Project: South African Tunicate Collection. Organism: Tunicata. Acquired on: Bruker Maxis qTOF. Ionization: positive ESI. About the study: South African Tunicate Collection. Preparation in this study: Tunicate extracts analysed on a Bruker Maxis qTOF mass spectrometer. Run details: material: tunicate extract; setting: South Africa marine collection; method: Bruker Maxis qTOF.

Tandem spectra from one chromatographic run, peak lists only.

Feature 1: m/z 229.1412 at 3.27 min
33-100%: 229.141
8-33%: 163.017
0-8%: 166.956, 211.124, 111.040, 174.985, 209.148, 184.960, 145.007, 226.981

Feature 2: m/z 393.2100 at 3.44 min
33-100%: 393.208
8-33%: 149.023, 391.276, 136.075
0-8%: 150.025, 179.045, 363.035

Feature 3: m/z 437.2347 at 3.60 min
33-100%: 437.232
8-33%: 132.957, 148.092
0-8%: 312.012, 416.218, 435.196, 331.225

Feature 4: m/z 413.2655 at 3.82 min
33-100%: 229.140
8-33%: 413.267, 230.140
0-8%: 411.070, 170.008, 224.085, 273.113, 233.076, 389.240

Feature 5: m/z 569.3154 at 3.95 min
33-100%: 569.315
0-8%: 549.357, 567.246, 285.061

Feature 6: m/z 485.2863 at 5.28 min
33-100%: 261.111, 337.251, 430.293, 262.114, 467.321, 412.285
8-33%: 357.094, 338.252, 431.298, 195.021, 319.244, 386.126, 146.094, 247.093, 309.176, 448.301, 466.312, 345.664

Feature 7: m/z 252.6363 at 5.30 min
33-100%: 235.097
8-33%: 175.073, 207.105, 189.090, 209.125, 163.069, 237.149, 236.100, 179.072, 237.101, 193.085, 209.150, 161.095, 153.068, 137.086, 229.134
0-8%: 235.235, 233.132

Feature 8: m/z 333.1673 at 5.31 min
33-100%: 333.167
0-8%: 331.148, 293.099, 177.129, 267.904, 173.092, 269.105, 111.116, 139.072, 203.097, 234.114, 293.178, 147.083, 295.087, 308.906, 331.178, 250.062, 201.046

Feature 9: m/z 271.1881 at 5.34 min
33-100%: 271.187
0-8%: 253.136, 262.151, 98.980, 231.074, 134.055, 244.130, 269.117, 226.121, 269.217, 255.081, 215.058, 236.240

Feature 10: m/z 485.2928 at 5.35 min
33-100%: 470.284, 261.109, 466.318, 448.310, 449.309, 430.297, 412.282, 431.294, 227.143, 241.194, 261.155, 356.722, 320.248
8-33%: 199.152, 319.237, 359.088, 467.316, 413.264

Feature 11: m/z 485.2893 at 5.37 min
33-100%: 261.109, 412.291, 448.303, 431.305, 337.251, 466.321, 413.272, 430.292, 279.091
8-33%: 449.306, 379.154, 407.172, 233.078, 275.103, 173.079, 483.257, 382.998, 442.107

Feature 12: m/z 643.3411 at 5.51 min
33-100%: 333.166
8-33%: 335.180, 334.165, 310.202, 488.281, 375.157
0-8%: 331.158, 504.268, 588.380, 635.854, 245.125, 485.283, 316.147, 441.031, 277.103, 315.150, 412.277, 367.125
